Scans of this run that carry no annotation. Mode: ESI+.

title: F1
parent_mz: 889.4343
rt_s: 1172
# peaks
889.435 = 100
133.086 = 54
89.059 = 51
119.052 = 27
887.462 = 27
886.960 = 26
886.455 = 17
163.078 = 16
207.105 = 11
177.112 = 9
115.075 = 8
//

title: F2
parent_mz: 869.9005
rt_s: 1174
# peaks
869.901 = 100
867.925 = 49
867.422 = 43
866.925 = 27
133.085 = 19
89.059 = 17
119.052 = 6
163.078 = 4
144.076 = 4
147.047 = 4
//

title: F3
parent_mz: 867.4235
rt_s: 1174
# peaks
867.425 = 100
89.059 = 65
133.086 = 51
865.448 = 32
864.946 = 22
119.052 = 20
163.079 = 19
147.046 = 18
864.445 = 17
177.113 = 14
207.103 = 12
145.069 = 9
75.026 = 9
115.075 = 8
//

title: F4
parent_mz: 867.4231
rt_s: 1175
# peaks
867.426 = 100
89.059 = 60
133.085 = 53
864.944 = 28
865.447 = 24
119.052 = 20
163.079 = 17
147.046 = 17
207.104 = 16
177.110 = 13
864.443 = 13
145.069 = 8
//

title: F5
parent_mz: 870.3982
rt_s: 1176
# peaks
870.402 = 100
867.921 = 47
867.424 = 36
868.424 = 34
89.060 = 17
133.086 = 16
119.052 = 8
147.046 = 6
//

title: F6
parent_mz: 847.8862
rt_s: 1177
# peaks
847.889 = 100
845.912 = 46
845.409 = 36
844.908 = 28
89.059 = 18
133.085 = 15
119.052 = 6
115.076 = 6
163.077 = 4
207.104 = 4
144.076 = 4
//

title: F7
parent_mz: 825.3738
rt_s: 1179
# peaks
825.373 = 100
823.396 = 50
822.897 = 39
89.059 = 23
133.086 = 15
119.052 = 9
147.047 = 6
163.078 = 5
207.104 = 5
195.003 = 5
177.112 = 4
144.076 = 3
//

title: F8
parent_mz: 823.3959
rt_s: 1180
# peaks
823.398 = 100
89.059 = 67
133.086 = 38
821.421 = 23
119.052 = 19
147.047 = 18
820.917 = 17
207.105 = 14
177.111 = 13
163.078 = 12
75.025 = 8
115.074 = 7
144.076 = 5
//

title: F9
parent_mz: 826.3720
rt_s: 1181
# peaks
826.375 = 100
823.898 = 42
824.399 = 28
823.395 = 23
89.059 = 17
133.086 = 14
195.002 = 6
119.052 = 5
//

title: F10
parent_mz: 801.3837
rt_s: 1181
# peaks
801.384 = 100
89.059 = 60
133.086 = 36
119.052 = 26
798.905 = 17
163.079 = 15
75.025 = 15
799.409 = 15
147.046 = 14
177.112 = 10
207.105 = 9
115.075 = 7
159.102 = 6
//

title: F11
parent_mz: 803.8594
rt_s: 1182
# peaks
803.863 = 100
801.385 = 35
801.883 = 34
800.884 = 21
89.059 = 20
133.085 = 12
119.051 = 7
147.048 = 6
163.078 = 5
115.075 = 3
75.026 = 3
//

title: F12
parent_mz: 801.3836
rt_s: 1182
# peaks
801.386 = 100
89.059 = 57
133.085 = 50
119.052 = 31
798.906 = 23
163.078 = 22
799.406 = 18
147.046 = 15
75.026 = 11
798.407 = 11
207.104 = 11
177.110 = 8
145.067 = 8
//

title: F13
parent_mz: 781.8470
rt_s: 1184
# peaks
781.850 = 100
779.870 = 32
779.371 = 29
89.059 = 18
778.873 = 16
133.085 = 12
119.053 = 8
147.047 = 7
207.105 = 5
75.025 = 5
177.109 = 4
//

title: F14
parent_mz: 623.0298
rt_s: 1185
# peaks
623.030 = 100
540.007 = 91
393.971 = 52
477.989 = 47
475.993 = 37
558.017 = 33
455.988 = 32
331.954 = 31
415.974 = 29
413.976 = 29
289.942 = 23
351.960 = 17
125.992 = 16
291.939 = 15
269.936 = 14
541.013 = 13
353.955 = 13
478.989 = 13
290.925 = 12
373.965 = 12
311.948 = 11
411.978 = 10
//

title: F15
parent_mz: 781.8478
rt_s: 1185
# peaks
781.849 = 100
779.372 = 34
779.873 = 32
778.872 = 17
89.059 = 12
133.086 = 8
119.052 = 5
163.078 = 4
147.048 = 4
207.104 = 3
75.025 = 3
//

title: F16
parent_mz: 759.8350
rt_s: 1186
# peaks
759.837 = 100
757.358 = 31
757.858 = 24
756.859 = 13
89.059 = 11
133.085 = 10
147.046 = 7
119.051 = 7
207.104 = 6
195.002 = 5
163.078 = 4
75.026 = 4
//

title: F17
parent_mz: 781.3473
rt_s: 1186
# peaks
781.350 = 100
779.372 = 32
778.871 = 26
89.060 = 20
133.086 = 11
119.052 = 10
147.046 = 5
163.077 = 5
//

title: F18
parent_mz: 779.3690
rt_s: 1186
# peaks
779.373 = 100
89.060 = 59
133.086 = 37
163.078 = 26
207.103 = 23
119.053 = 19
75.025 = 16
147.046 = 13
//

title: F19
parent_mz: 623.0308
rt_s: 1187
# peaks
623.033 = 100
540.007 = 89
393.971 = 48
477.990 = 46
475.993 = 37
558.018 = 36
455.989 = 33
331.954 = 33
413.977 = 31
415.974 = 25
351.958 = 23
289.942 = 21
125.992 = 19
269.938 = 14
329.960 = 13
290.929 = 13
541.010 = 12
353.957 = 10
373.964 = 10
287.948 = 10
267.940 = 10
291.937 = 9
//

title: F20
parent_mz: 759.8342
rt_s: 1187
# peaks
759.835 = 100
757.360 = 23
757.858 = 23
89.059 = 11
756.858 = 10
133.086 = 10
147.046 = 7
119.052 = 6
195.002 = 6
163.078 = 4
//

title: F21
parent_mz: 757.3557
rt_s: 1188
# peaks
757.359 = 100
195.003 = 77
89.060 = 67
133.085 = 46
119.051 = 33
147.046 = 25
755.484 = 23
163.078 = 21
75.026 = 18
207.105 = 15
177.112 = 14
149.045 = 13
115.074 = 10
//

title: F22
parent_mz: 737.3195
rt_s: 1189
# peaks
737.322 = 100
734.845 = 27
735.345 = 25
89.060 = 22
549.487 = 13
133.085 = 11
119.052 = 9
355.287 = 8
147.046 = 8
163.078 = 7
207.105 = 6
75.026 = 5
293.177 = 5
112.076 = 5
177.112 = 4
175.107 = 4
//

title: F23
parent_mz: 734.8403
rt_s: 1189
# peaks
734.845 = 100
89.060 = 67
133.085 = 46
119.052 = 43
561.488 = 33
147.046 = 31
75.026 = 23
163.078 = 22
293.178 = 20
207.106 = 17
177.112 = 13
145.066 = 11
//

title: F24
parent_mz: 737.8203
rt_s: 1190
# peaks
737.823 = 100
735.344 = 26
735.844 = 18
549.487 = 15
133.086 = 10
112.075 = 9
89.060 = 9
119.053 = 7
175.108 = 5
147.046 = 5
//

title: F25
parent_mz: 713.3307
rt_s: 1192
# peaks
713.333 = 100
195.003 = 68
89.059 = 55
119.052 = 48
133.085 = 35
147.048 = 30
75.026 = 24
523.473 = 23
293.176 = 21
163.076 = 20
//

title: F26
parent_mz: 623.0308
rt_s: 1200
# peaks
623.031 = 100
540.006 = 79
477.989 = 46
393.971 = 43
455.988 = 30
475.995 = 28
413.977 = 27
558.016 = 26
331.954 = 25
415.972 = 23
351.960 = 23
289.944 = 16
125.991 = 15
269.938 = 13
291.939 = 12
311.947 = 11
352.944 = 11
290.927 = 9
373.962 = 9
395.966 = 9
267.942 = 8
541.009 = 8
//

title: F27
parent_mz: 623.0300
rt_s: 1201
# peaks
623.031 = 100
540.006 = 69
477.990 = 44
393.972 = 38
475.993 = 30
331.954 = 28
455.987 = 28
558.016 = 27
413.976 = 25
415.972 = 21
351.960 = 19
289.944 = 17
291.939 = 14
541.010 = 11
269.937 = 10
329.957 = 10
352.947 = 9
292.921 = 9
274.932 = 9
309.950 = 9
125.991 = 8
333.949 = 8
//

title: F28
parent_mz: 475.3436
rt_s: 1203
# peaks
475.345 = 100
193.016 = 96
267.090 = 30
209.012 = 29
211.027 = 28
249.079 = 27
283.085 = 22
194.016 = 19
227.023 = 19
265.074 = 18
152.948 = 17
150.969 = 17
166.964 = 16
182.959 = 14
136.954 = 13
168.942 = 9
200.971 = 8
305.142 = 7
212.026 = 7
195.014 = 7
225.005 = 7
323.152 = 6
//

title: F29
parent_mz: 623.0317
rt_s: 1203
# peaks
623.032 = 100
540.007 = 69
477.990 = 43
393.971 = 38
475.995 = 32
331.953 = 26
415.972 = 26
558.017 = 25
351.960 = 23
455.989 = 22
413.979 = 20
289.943 = 16
125.991 = 15
287.949 = 12
353.956 = 11
290.927 = 10
269.937 = 10
274.932 = 10
373.964 = 9
291.938 = 9
309.952 = 8
204.974 = 8
//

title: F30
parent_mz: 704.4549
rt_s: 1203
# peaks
704.458 = 100
565.484 = 7
535.471 = 6
95.085 = 5
//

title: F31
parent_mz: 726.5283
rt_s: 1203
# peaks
119.085 = 100
726.527 = 29
195.002 = 14
120.089 = 11
681.474 = 9
535.472 = 7
135.081 = 7
129.055 = 6
133.064 = 4
//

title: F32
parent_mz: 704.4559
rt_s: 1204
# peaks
704.456 = 100
565.482 = 10
95.085 = 8
535.471 = 7
//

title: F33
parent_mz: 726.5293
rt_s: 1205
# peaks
119.085 = 100
726.528 = 28
195.002 = 16
120.089 = 10
681.468 = 9
135.080 = 6
129.054 = 6
535.470 = 5
133.064 = 5
//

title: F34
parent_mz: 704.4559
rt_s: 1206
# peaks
704.458 = 100
565.483 = 10
535.471 = 8
//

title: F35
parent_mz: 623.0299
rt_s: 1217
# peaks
623.032 = 100
540.006 = 80
477.991 = 41
393.971 = 39
558.017 = 31
455.987 = 29
475.993 = 26
413.978 = 25
331.955 = 22
351.960 = 19
415.971 = 17
289.944 = 16
125.991 = 13
373.963 = 10
395.966 = 10
333.949 = 10
290.929 = 10
291.938 = 9
269.936 = 9
329.958 = 8
287.948 = 8
309.950 = 7
//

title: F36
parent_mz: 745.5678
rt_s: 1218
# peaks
745.569 = 100
433.304 = 62
195.002 = 21
151.083 = 18
575.502 = 16
434.307 = 12
743.481 = 9
197.089 = 6
121.101 = 3
95.085 = 3
86.059 = 3
435.307 = 3
152.068 = 2
251.237 = 2
//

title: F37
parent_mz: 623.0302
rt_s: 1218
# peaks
623.031 = 100
540.005 = 78
477.990 = 44
393.970 = 36
475.992 = 29
331.953 = 28
455.987 = 27
558.016 = 26
413.976 = 22
351.960 = 19
415.972 = 19
269.936 = 12
289.942 = 12
329.958 = 11
541.008 = 11
287.950 = 10
125.991 = 8
311.947 = 8
353.954 = 8
371.969 = 8
290.927 = 8
457.981 = 7
//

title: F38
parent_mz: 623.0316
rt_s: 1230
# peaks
623.031 = 100
540.007 = 92
477.989 = 50
393.970 = 46
455.987 = 36
475.994 = 31
558.017 = 30
413.975 = 28
415.973 = 27
331.953 = 25
351.960 = 22
289.943 = 20
125.991 = 13
290.928 = 13
269.936 = 13
353.956 = 12
287.946 = 11
311.948 = 11
329.958 = 11
541.010 = 11
457.983 = 10
333.948 = 10
//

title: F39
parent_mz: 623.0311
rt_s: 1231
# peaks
623.032 = 100
540.007 = 90
393.970 = 61
477.990 = 53
475.994 = 38
455.986 = 37
558.017 = 34
413.977 = 33
331.953 = 32
415.972 = 28
289.944 = 23
351.960 = 21
269.937 = 15
291.937 = 15
125.992 = 13
457.984 = 12
287.948 = 12
290.928 = 12
329.959 = 12
309.952 = 11
541.008 = 10
333.950 = 10
//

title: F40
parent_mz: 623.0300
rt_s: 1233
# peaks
623.031 = 100
540.007 = 96
393.971 = 57
477.990 = 55
475.994 = 42
413.978 = 40
455.988 = 37
331.954 = 35
558.017 = 31
351.960 = 28
415.974 = 26
289.944 = 22
290.928 = 17
291.938 = 16
125.991 = 16
329.957 = 16
269.937 = 14
353.955 = 13
287.949 = 12
333.949 = 11
274.933 = 11
311.947 = 10
//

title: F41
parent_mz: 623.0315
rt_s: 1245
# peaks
623.032 = 100
540.005 = 87
393.970 = 57
477.990 = 50
475.994 = 40
558.018 = 39
455.987 = 36
413.977 = 30
331.953 = 28
289.942 = 26
415.971 = 22
351.959 = 21
269.936 = 16
125.991 = 15
353.955 = 14
290.925 = 13
541.008 = 13
287.948 = 13
457.985 = 12
333.949 = 11
291.941 = 11
329.958 = 11
//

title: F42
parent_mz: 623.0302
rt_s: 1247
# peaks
540.006 = 100
623.030 = 96
393.971 = 54
477.989 = 53
475.993 = 43
413.977 = 35
558.018 = 35
331.954 = 34
455.988 = 33
415.973 = 27
351.960 = 24
289.942 = 21
125.991 = 15
269.937 = 15
457.984 = 15
541.008 = 14
291.940 = 14
290.926 = 13
329.959 = 13
311.946 = 12
373.964 = 11
395.966 = 10
//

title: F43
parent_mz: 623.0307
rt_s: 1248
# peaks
623.031 = 100
540.006 = 80
477.990 = 46
393.970 = 44
558.017 = 32
475.994 = 31
413.977 = 29
331.954 = 26
455.989 = 24
415.971 = 21
351.959 = 19
289.943 = 17
125.991 = 14
291.939 = 13
457.979 = 10
269.938 = 10
290.928 = 9
353.955 = 9
329.957 = 9
287.946 = 9
395.967 = 8
373.965 = 8
//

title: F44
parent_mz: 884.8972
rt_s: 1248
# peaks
884.898 = 100
882.923 = 36
882.420 = 31
881.921 = 23
133.085 = 15
89.059 = 14
119.051 = 5
147.047 = 5
207.104 = 4
//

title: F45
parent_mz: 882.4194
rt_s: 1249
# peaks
882.421 = 100
89.059 = 64
133.086 = 45
880.444 = 23
119.052 = 22
147.046 = 20
163.078 = 18
879.945 = 18
879.442 = 18
177.113 = 17
207.104 = 12
189.095 = 12
115.074 = 10
//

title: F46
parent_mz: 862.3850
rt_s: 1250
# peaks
862.385 = 100
860.406 = 50
859.908 = 36
89.059 = 23
133.086 = 20
163.078 = 7
147.047 = 6
119.052 = 6
177.111 = 6
//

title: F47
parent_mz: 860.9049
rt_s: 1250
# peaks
860.908 = 100
89.059 = 64
133.086 = 45
119.052 = 20
207.105 = 18
163.077 = 17
147.047 = 16
177.112 = 12
//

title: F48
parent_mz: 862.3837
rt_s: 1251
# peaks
862.382 = 100
860.407 = 63
859.906 = 39
89.060 = 25
133.086 = 21
119.052 = 14
147.048 = 9
163.077 = 8
75.026 = 7
177.112 = 6
//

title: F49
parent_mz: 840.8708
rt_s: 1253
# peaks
840.871 = 100
838.893 = 42
838.395 = 29
837.893 = 19
89.059 = 14
133.086 = 9
119.052 = 8
147.046 = 5
//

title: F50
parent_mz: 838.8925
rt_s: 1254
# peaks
838.892 = 100
89.060 = 80
133.085 = 48
119.051 = 23
147.046 = 22
163.078 = 19
836.915 = 17
75.026 = 14
207.105 = 14
//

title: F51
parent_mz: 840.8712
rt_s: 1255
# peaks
840.874 = 100
838.395 = 35
838.895 = 34
837.897 = 18
89.059 = 16
133.086 = 8
119.053 = 7
147.047 = 6
163.078 = 5
//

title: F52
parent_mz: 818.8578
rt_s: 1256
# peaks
818.857 = 100
816.881 = 30
816.381 = 27
815.879 = 16
89.059 = 16
133.085 = 11
119.052 = 8
147.046 = 5
75.025 = 4
//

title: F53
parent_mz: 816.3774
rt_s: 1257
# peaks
816.380 = 100
89.060 = 46
119.052 = 34
133.085 = 26
163.078 = 21
147.046 = 21
75.026 = 15
813.902 = 15
207.104 = 14
177.112 = 11
//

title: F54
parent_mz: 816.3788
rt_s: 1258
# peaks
816.382 = 100
89.060 = 61
133.085 = 58
119.052 = 30
163.078 = 22
814.401 = 21
813.904 = 18
147.046 = 16
207.104 = 13
//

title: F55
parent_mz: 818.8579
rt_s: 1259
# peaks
818.857 = 100
816.380 = 28
816.881 = 28
89.059 = 15
815.884 = 10
133.086 = 8
119.052 = 5
//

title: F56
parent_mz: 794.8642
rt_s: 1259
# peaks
794.868 = 100
89.060 = 61
133.085 = 51
119.052 = 39
163.077 = 28
147.047 = 25
207.104 = 20
75.026 = 17
//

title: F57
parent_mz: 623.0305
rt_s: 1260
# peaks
623.031 = 100
540.006 = 95
477.990 = 53
393.971 = 53
455.988 = 40
475.993 = 38
331.953 = 37
558.017 = 32
413.978 = 29
415.972 = 25
351.959 = 24
289.944 = 22
291.939 = 16
269.936 = 15
290.927 = 15
457.984 = 15
287.948 = 13
125.992 = 12
333.950 = 11
329.957 = 11
541.010 = 10
353.957 = 10
//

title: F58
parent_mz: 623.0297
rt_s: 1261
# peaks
623.031 = 100
540.006 = 92
393.971 = 50
477.989 = 49
475.993 = 42
558.016 = 38
413.976 = 36
455.987 = 35
331.954 = 34
351.961 = 27
415.972 = 25
289.943 = 22
269.935 = 20
290.928 = 16
125.992 = 15
541.010 = 13
353.954 = 12
329.956 = 12
287.947 = 12
333.950 = 12
457.984 = 11
291.938 = 11
//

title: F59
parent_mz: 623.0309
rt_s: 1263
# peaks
623.031 = 100
540.008 = 96
477.989 = 57
393.971 = 56
455.987 = 43
475.994 = 40
413.977 = 37
331.953 = 36
558.016 = 32
351.959 = 25
415.972 = 25
289.943 = 23
290.927 = 19
125.991 = 17
291.939 = 15
353.955 = 13
541.013 = 13
287.947 = 13
269.938 = 12
373.964 = 12
311.947 = 12
457.985 = 12
//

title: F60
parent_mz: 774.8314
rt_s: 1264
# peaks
774.833 = 100
772.356 = 20
772.856 = 20
89.060 = 13
133.085 = 10
86.060 = 10
119.052 = 9
603.533 = 7
147.046 = 6
163.078 = 5
//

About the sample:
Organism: Burkholderia cenocepacia
MS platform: impact II
Extract: ethyl acetate
Medium: M9 minimal medium
Method: positive mode, impact II
Strain: J2315
Data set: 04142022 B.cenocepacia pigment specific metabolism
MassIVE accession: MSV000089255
